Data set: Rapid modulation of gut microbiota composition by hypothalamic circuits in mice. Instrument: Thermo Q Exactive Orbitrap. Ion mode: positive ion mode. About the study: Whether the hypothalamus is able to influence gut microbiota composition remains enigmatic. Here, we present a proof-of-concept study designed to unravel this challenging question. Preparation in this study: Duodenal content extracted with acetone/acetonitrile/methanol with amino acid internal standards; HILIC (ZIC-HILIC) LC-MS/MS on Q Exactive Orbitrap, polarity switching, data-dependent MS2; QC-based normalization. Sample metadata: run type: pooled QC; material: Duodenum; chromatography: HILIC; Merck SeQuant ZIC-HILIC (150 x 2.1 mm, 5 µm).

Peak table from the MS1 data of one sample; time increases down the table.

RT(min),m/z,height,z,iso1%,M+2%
7.72,304.2114,5.2e5,-,-,-
7.72,415.2910,3.7e5,-,-,-
7.72,768.5536,2.2e5,-,-,-
7.72,103.9551,1.3e5,-,-,-
7.72,126.0661,1.0e5,-,-,-
7.72,439.2903,9.3e4,-,-,-
7.72,159.1240,7.8e4,-,-,-
7.72,270.1334,7.7e4,-,-,-
7.72,111.0917,7.1e4,-,-,-
7.72,97.0760,6.8e4,-,-,-
7.72,81.0252,6.6e4,-,-,-
7.72,141.0658,6.3e4,-,-,-
7.72,146.0922,6.3e4,-,-,-
7.72,183.9886,6.1e4,-,-,-
7.72,344.2984,5.9e4,-,-,-
7.72,105.9534,5.4e4,-,-,-
7.72,86.0235,4.3e4,-,-,-
7.72,128.1433,4.1e4,-,-,-
7.77,130.1226,7.4e5,-,-,-
7.77,348.1945,1.3e5,-,-,-
7.77,67.0292,8.3e4,-,-,-
7.77,232.1674,7.2e4,-,-,-
7.77,148.0604,5.2e4,-,-,-
7.83,144.1019,5.4e5,-,-,-
7.83,188.1279,3.3e5,-,-,-
7.83,317.2261,1.7e5,-,-,-
7.83,371.3263,1.2e5,-,-,-
7.83,447.2615,6.4e4,-,-,-
7.88,435.2598,6.1e5,-,-,-
7.88,233.1494,5.0e5,-,-,-
7.88,130.1087,4.6e5,-,-,-
7.88,159.1129,2.9e5,-,-,-
7.88,160.1214,2.5e5,-,-,-
7.88,352.1649,2.0e5,-,-,-
7.88,152.0572,1.1e5,-,-,-
7.88,168.1230,8.7e4,-,-,-
7.88,153.0657,7.8e4,-,-,-
7.88,111.0201,6.2e4,-,-,-
7.88,109.5216,6.1e4,-,-,-
7.88,125.1073,6.0e4,-,-,-
7.88,288.1800,5.6e4,-,-,-
7.88,134.0712,5.2e4,-,-,-
7.88,86.0711,4.5e4,-,-,-
7.88,150.0914,3.5e4,-,-,-
7.93,104.0705,9.9e5,-,-,-
7.93,64.0160,8.5e5,-,-,-
7.93,141.1134,8.4e5,-,-,-
7.93,110.0200,7.5e5,-,-,-
7.93,105.0423,7.5e5,-,-,-
7.93,79.0290,6.7e5,-,-,-
7.93,206.0446,6.6e5,-,-,-
7.93,196.0967,6.2e5,-,-,-
7.93,120.0807,5.0e5,-,-,-
7.93,67.0418,4.9e5,-,-,-
7.93,343.2949,4.5e5,-,-,-
7.93,401.2752,3.8e5,-,-,-
7.93,146.1175,3.7e5,-,-,-
7.93,79.9898,2.7e5,-,-,-
7.93,102.1277,2.0e5,-,-,-
7.93,82.0418,1.9e5,-,-,-
7.93,125.0709,1.7e5,-,-,-
7.93,141.1022,1.6e5,-,-,-
7.93,127.0866,1.5e5,-,-,-
7.93,113.0708,1.4e5,-,-,-
7.93,204.1229,1.4e5,-,-,-
7.93,122.0270,1.4e5,-,-,-
7.93,111.0553,1.3e5,-,-,-
7.93,124.0869,1.2e5,-,-,-
7.93,69.0448,1.1e5,-,-,-
7.93,172.9561,1.1e5,-,-,-
7.93,80.0368,1.0e5,-,-,-
7.93,169.0970,9.6e4,-,-,-
7.93,106.0498,8.4e4,-,-,-
7.93,115.0753,8.2e4,-,-,-
7.93,181.9881,8.2e4,-,-,-
7.93,180.9896,7.9e4,-,-,-
7.93,213.9827,7.4e4,-,-,-
7.93,137.0709,7.3e4,-,-,-
7.93,138.9953,6.9e4,-,-,-
7.93,178.1225,6.4e4,-,-,-
7.93,117.0658,6.3e4,-,-,-
7.93,131.0814,5.6e4,-,-,-
7.93,99.0552,5.0e4,-,-,-
7.93,310.3099,4.7e4,-,-,-
7.93,97.0634,4.1e4,-,-,-
7.93,157.1333,3.5e4,-,-,-
7.99,316.2226,1.1e6,-,-,-
7.99,120.0556,2.8e5,-,-,-
7.99,61.0287,1.7e5,-,-,-
7.99,194.1174,1.7e5,-,-,-
7.99,224.0115,1.5e5,-,-,-
7.99,139.0865,1.1e5,-,-,-
7.99,184.9855,1.0e5,-,-,-
7.99,185.1283,9.6e4,-,-,-
7.99,155.1178,8.9e4,-,-,-
7.99,131.0926,8.6e4,-,-,-
7.99,445.3017,7.3e4,-,-,-
7.99,75.0553,7.1e4,-,-,-
7.99,181.0719,6.3e4,-,-,-
7.99,143.1178,5.6e4,-,-,-
8.04,83.0666,1.9e5,-,-,-
8.04,155.0813,1.5e5,-,-,-
8.04,433.2459,7.7e4,-,-,-
8.04,89.5066,6.3e4,-,-,-
8.10,384.1143,8.5e5,-,-,-
8.10,792.5881,3.3e5,-,-,-
8.10,202.1800,2.9e5,-,-,-
8.10,86.9492,2.6e5,-,-,-
8.15,768.5878,1.0e6,-,-,-
8.15,768.5524,3.8e5,-,-,-
8.15,413.2752,3.0e5,-,-,-
8.15,350.2071,1.2e5,-,-,-
8.21,800.6150,6.9e5,1,47,-
8.21,387.2596,3.3e5,-,-,-
8.21,83.0729,5.8e4,-,-,-
8.27,772.5842,1.1e6,1,56,-
8.27,302.2069,9.5e5,1,13,-
8.27,744.5532,5.0e5,-,-,-
8.27,217.1545,4.1e5,-,-,-
8.27,84.2825,2.5e5,-,-,-
8.27,129.1033,2.4e5,-,-,-
8.27,184.0722,1.3e5,-,-,-
8.27,184.0647,1.2e5,-,-,-
8.27,140.0817,9.7e4,-,-,-
8.32,83.0629,1.1e6,-,-,-
8.32,60.0446,6.6e5,-,-,-
8.32,399.2595,5.4e5,-,-,-
8.32,744.5893,5.1e5,-,-,-
8.32,84.3940,3.2e5,-,-,-
8.32,174.1278,5.8e4,-,-,-
8.38,61.0399,7.7e5,-,-,-
8.38,67.0418,4.9e5,-,-,-
8.38,346.2333,4.6e5,-,-,-
8.38,88.0756,3.1e5,-,-,-
8.38,526.3133,1.5e5,-,-,-
8.43,182.0302,1.1e6,-,-,-
8.48,332.2173,9.2e5,-,-,-
8.48,197.0008,1.4e5,-,-,-
8.48,85.0606,8.6e4,-,-,-
8.53,92.0022,1.1e6,-,-,-
8.53,243.1830,1.0e6,-,-,-
8.53,209.0919,3.9e5,-,-,-
8.53,83.0407,2.3e5,-,-,-
8.59,373.2441,1.1e6,-,-,-
8.59,288.1912,8.6e5,-,-,-
8.59,240.1016,6.7e5,-,-,-
8.59,263.1385,6.3e5,-,-,-
8.59,173.1284,4.2e5,-,-,-
8.59,429.2700,3.1e5,-,-,-
8.59,320.1630,1.8e5,-,-,-
8.64,366.2017,1.1e6,-,-,-
8.64,134.0811,1.0e6,-,-,-
8.64,276.1802,7.3e5,-,-,-
8.64,360.1912,4.3e5,-,-,-
8.64,385.2439,3.4e5,-,-,-
8.64,79.9897,2.7e5,-,-,-
8.69,276.1438,1.1e6,-,-,-
8.69,160.1331,1.1e6,-,-,-
8.69,130.1590,8.9e5,-,-,-
8.69,72.0808,4.9e5,-,-,-
8.69,88.1120,2.2e5,-,-,-
8.69,814.6868,2.0e5,-,-,-
8.69,235.1109,2.0e5,-,-,-
8.69,326.2069,1.1e5,-,-,-
8.69,142.1227,1.0e5,-,-,-
8.74,237.0866,1.0e6,-,-,-
8.74,84.0574,8.7e5,-,-,-
8.74,731.6056,6.0e5,1,52,-
8.74,470.2972,5.3e5,-,-,-
8.74,389.2389,4.4e5,-,-,-
8.74,717.5895,3.5e5,-,-,-
8.74,300.1914,2.6e5,-,-,-
8.74,302.1495,2.3e5,-,-,-
8.74,132.1133,2.2e5,-,-,-
8.74,246.1334,1.0e5,-,-,-
8.74,212.1490,8.8e4,-,-,-
8.74,130.1226,8.6e4,-,-,-
8.74,112.0756,6.5e4,-,-,-
8.74,132.0655,5.5e4,-,-,-
8.80,161.0919,7.5e5,-,-,-
8.80,92.1102,7.3e5,-,-,-
8.80,701.5592,6.6e5,-,-,-
8.80,83.0578,6.1e5,-,-,-
8.80,150.0773,5.4e5,-,-,-
8.80,403.2545,4.3e5,-,-,-
8.80,318.2019,3.6e5,-,-,-
8.80,83.0806,3.1e5,-,-,-
8.80,231.1701,2.9e5,-,-,-
8.80,312.1914,2.7e5,-,-,-
8.80,345.2127,2.6e5,-,-,-
8.80,146.1236,2.6e5,-,-,-
8.80,184.0724,2.2e5,-,-,-
8.80,184.0646,1.2e5,-,-,-
8.80,124.0586,1.2e5,-,-,-
8.80,186.1124,8.7e4,-,-,-
8.80,169.0971,7.2e4,-,-,-
8.80,111.0203,6.1e4,-,-,-
8.85,130.1087,7.3e5,-,-,-
8.85,132.0770,2.8e5,-,-,-
8.85,69.0448,1.8e5,-,-,-
8.85,415.2543,1.4e5,-,-,-
8.85,409.3135,5.9e4,-,-,-
8.85,75.0553,5.8e4,-,-,-
8.91,416.2499,1.1e6,-,-,-
8.91,64.0160,9.5e5,-,-,-
8.91,60.0447,4.6e5,-,-,-
8.91,72.0808,4.3e5,-,-,-
8.91,144.0807,3.6e5,-,-,-
8.91,126.0661,3.3e5,-,-,-
8.91,102.0662,1.4e5,-,-,-
8.91,560.3072,1.2e5,-,-,-
8.91,84.0663,1.1e5,-,-,-
8.91,182.0481,1.1e5,-,-,-
8.91,162.0582,7.5e4,-,-,-
8.91,179.0637,6.6e4,-,-,-
8.91,81.0642,6.4e4,-,-,-
8.96,417.2339,2.1e5,-,-,-
8.96,711.0695,1.7e5,-,-,-
8.96,346.1970,1.6e5,-,-,-
8.96,359.1031,9.1e4,-,-,-
8.96,431.2497,8.2e4,-,-,-
9.02,630.3082,6.3e5,-,-,-
9.02,709.0716,8.8e4,-,-,-
9.02,717.0600,7.6e4,-,-,-
9.07,233.1494,9.0e5,-,-,-
9.07,171.1127,6.0e5,-,-,-
9.07,179.0404,4.8e5,-,-,-
9.07,134.1175,1.9e5,-,-,-
9.07,713.0661,1.7e5,-,-,-
9.07,181.0375,1.6e5,-,-,-
9.07,132.1129,1.4e5,-,-,-
9.07,715.0636,1.4e5,-,-,-
9.07,338.0498,1.3e5,-,-,-
9.07,340.0469,1.0e5,-,-,-
9.07,659.3392,9.8e4,-,-,-
9.13,177.0434,5.3e5,-,-,-
9.13,518.3234,4.8e5,1,38,-
9.13,154.0974,1.8e5,-,-,-
9.13,184.1079,1.6e5,-,-,-
9.13,88.0635,8.9e4,-,-,-
9.18,155.0686,8.2e5,-,-,-
9.18,104.0528,7.5e5,-,-,-
9.18,158.0678,7.3e5,-,-,-
9.18,151.0580,6.2e5,-,-,-
9.18,102.0549,4.5e5,-,-,-
9.18,114.0550,2.1e5,-,-,-
9.18,276.1339,2.1e5,-,-,-
9.18,147.0764,1.6e5,-,-,-
9.18,233.1347,1.2e5,-,-,-
9.18,433.2654,1.1e5,-,-,-
9.18,174.1277,7.8e4,-,-,-
9.18,180.1018,6.4e4,-,-,-
9.18,269.1071,3.9e4,-,-,-
9.23,267.1336,1.1e6,-,-,-
9.23,64.0160,1.1e6,-,-,-
9.23,383.2284,9.7e5,-,-,-
9.23,79.0291,6.2e5,-,-,-
9.23,274.1757,6.1e5,-,-,-
9.23,286.1757,5.6e5,1,12,-
9.23,486.2917,2.7e5,-,-,-
9.23,350.1737,2.5e5,-,-,-
9.23,312.1912,2.4e5,-,-,-
9.23,168.0654,2.1e5,-,-,-
9.23,759.5723,1.9e5,-,-,-
9.23,373.2442,1.8e5,-,-,-
9.23,344.1635,1.8e5,-,-,-
9.23,81.0470,1.5e5,-,-,-
9.23,130.0611,1.5e5,-,-,-
9.23,172.9563,1.4e5,-,-,-
9.23,127.0726,1.2e5,-,-,-
9.23,108.0575,1.1e5,-,-,-
9.23,145.0971,9.3e4,-,-,-
9.23,166.0723,7.6e4,-,-,-
9.23,101.0710,7.5e4,-,-,-
9.23,178.1226,5.9e4,-,-,-
9.23,125.1073,5.4e4,-,-,-
9.23,167.1178,5.3e4,-,-,-
9.23,127.0502,4.4e4,-,-,-
9.23,89.5066,3.4e4,-,-,-
9.29,146.1175,9.9e5,-,-,-
9.29,126.0913,8.5e5,-,-,-
9.29,198.0971,7.4e5,-,-,-
9.29,86.0963,7.3e5,-,-,-
9.29,304.1863,3.9e5,-,-,-
9.29,130.1087,3.5e5,-,-,-
9.29,297.1441,3.1e5,-,-,-
9.29,331.1969,2.6e5,-,-,-
9.29,371.2283,2.3e5,-,-,-
9.29,330.2020,1.5e5,-,-,-
9.29,168.0766,1.4e5,-,-,-
9.29,213.9827,1.4e5,-,-,-
9.29,132.0767,1.4e5,-,-,-
9.29,430.2655,1.3e5,-,-,-
9.29,358.1968,1.2e5,-,-,-
9.29,461.2600,9.5e4,-,-,-
9.29,99.0553,8.6e4,-,-,-
9.29,102.1277,8.4e4,-,-,-
9.29,194.0482,7.9e4,-,-,-
9.29,470.2971,7.6e4,-,-,-
9.29,203.0525,7.1e4,-,-,-
9.29,100.0392,7.1e4,-,-,-
9.29,282.2788,7.0e4,-,-,-
9.29,432.2798,7.0e4,-,-,-
9.29,223.9881,6.6e4,-,-,-
9.29,138.0661,6.4e4,-,-,-
9.29,442.2650,5.7e4,-,-,-
9.29,158.0964,4.3e4,-,-,-
9.29,810.5988,4.1e4,-,-,-
9.29,166.0974,4.0e4,-,-,-
9.29,167.0928,3.6e4,-,-,-
9.29,152.1069,3.2e4,-,-,-
9.29,83.0709,3.2e4,-,-,-
9.34,334.1855,1.0e6,1,16,-
9.34,318.2019,7.9e5,1,15,-
9.34,202.1185,6.8e5,1,8,-
9.34,281.1492,5.1e5,-,-,-
9.34,120.1055,4.1e5,-,-,-
9.34,120.0972,3.7e5,-,-,-
9.34,60.0810,3.5e5,-,-,-
9.34,147.1127,3.3e5,-,-,-
9.34,318.1478,2.1e5,-,-,-
9.34,345.2128,2.1e5,-,-,-
9.34,243.1336,2.0e5,-,-,-
9.34,226.1184,1.1e5,-,-,-
9.34,352.1863,1.0e5,-,-,-
9.34,363.1690,9.5e4,-,-,-
9.34,211.0746,8.2e4,-,-,-
9.34,83.0512,4.2e4,-,-,-
9.34,181.0972,3.9e4,-,-,-
9.40,114.0913,9.4e5,1,8,-
9.40,138.0743,8.6e5,-,-,-
9.40,217.1545,6.4e5,-,-,-
9.40,121.0991,2.3e5,-,-,-
9.40,140.0817,1.1e5,-,-,-
9.40,401.2390,1.1e5,-,-,-
9.40,155.1178,1.1e5,-,-,-
9.40,182.0924,3.5e4,-,-,-
9.45,120.0657,9.5e5,-,-,-
9.45,375.2232,8.6e5,-,-,-
9.45,72.0808,6.1e5,-,-,-
9.45,477.2815,2.3e5,-,-,-
9.45,87.0440,1.8e5,-,-,-
9.45,397.2441,1.2e5,-,-,-
9.45,186.1124,8.5e4,-,-,-
9.51,84.0807,1.1e6,-,-,-
9.51,144.0655,3.9e5,-,-,-
9.51,136.0968,2.9e5,-,-,-
9.51,128.0817,2.9e5,-,-,-
9.51,446.2603,1.1e5,-,-,-
9.51,160.0968,5.8e4,-,-,-
9.51,425.3369,5.3e4,-,-,-
9.51,174.1124,5.2e4,-,-,-
9.51,111.0202,4.5e4,-,-,-
9.56,74.0601,7.3e5,-,-,-
9.56,145.1335,5.4e5,-,-,-
9.56,295.1284,5.2e5,-,-,-
9.56,215.1389,4.4e5,-,-,-
9.56,456.2813,3.4e5,-,-,-
9.56,357.2128,2.6e5,-,-,-
9.56,423.2596,1.6e5,-,-,-
9.56,190.1072,1.3e5,-,-,-
9.56,460.2758,1.0e5,-,-,-
9.56,346.1970,1.0e5,-,-,-
9.56,300.2007,9.6e4,-,-,-
9.56,447.2232,9.4e4,-,-,-
9.56,128.1070,9.2e4,-,-,-
9.56,599.3898,9.2e4,-,-,-
9.56,391.1975,9.0e4,-,-,-
9.56,195.0876,7.1e4,-,-,-
9.56,181.1335,6.6e4,-,-,-
9.56,153.1021,6.2e4,-,-,-
9.56,122.0599,4.9e4,-,-,-
9.62,77.0912,1.0e6,-,-,-
9.62,67.0418,6.0e5,-,-,-
9.62,76.0393,3.5e5,-,-,-
9.62,176.1644,3.2e5,-,-,-
9.62,129.1022,2.9e5,-,-,-
9.62,247.1286,2.7e5,-,-,-
9.62,136.0426,2.6e5,-,-,-
9.62,462.2360,1.5e5,-,-,-
9.62,416.2499,1.5e5,-,-,-
9.62,403.2176,1.4e5,-,-,-
9.62,150.1125,1.2e5,-,-,-
9.62,440.3365,1.1e5,-,-,-
9.62,151.0965,1.0e5,-,-,-
9.62,318.1655,9.9e4,-,-,-
9.62,173.0920,9.6e4,-,-,-
9.62,142.0862,9.6e4,-,-,-
9.62,115.0633,8.6e4,-,-,-
9.62,168.1229,7.6e4,-,-,-
9.62,155.0814,7.6e4,-,-,-
9.62,228.1956,6.4e4,-,-,-
9.62,97.0760,6.4e4,-,-,-
9.62,338.1702,6.4e4,-,-,-
9.62,239.1488,5.5e4,-,-,-
9.62,110.0545,5.0e4,-,-,-
9.62,105.0739,4.8e4,-,-,-
9.67,387.2234,4.7e5,-,-,-
9.67,60.0810,3.5e5,-,-,-
9.67,195.1227,1.5e5,-,-,-
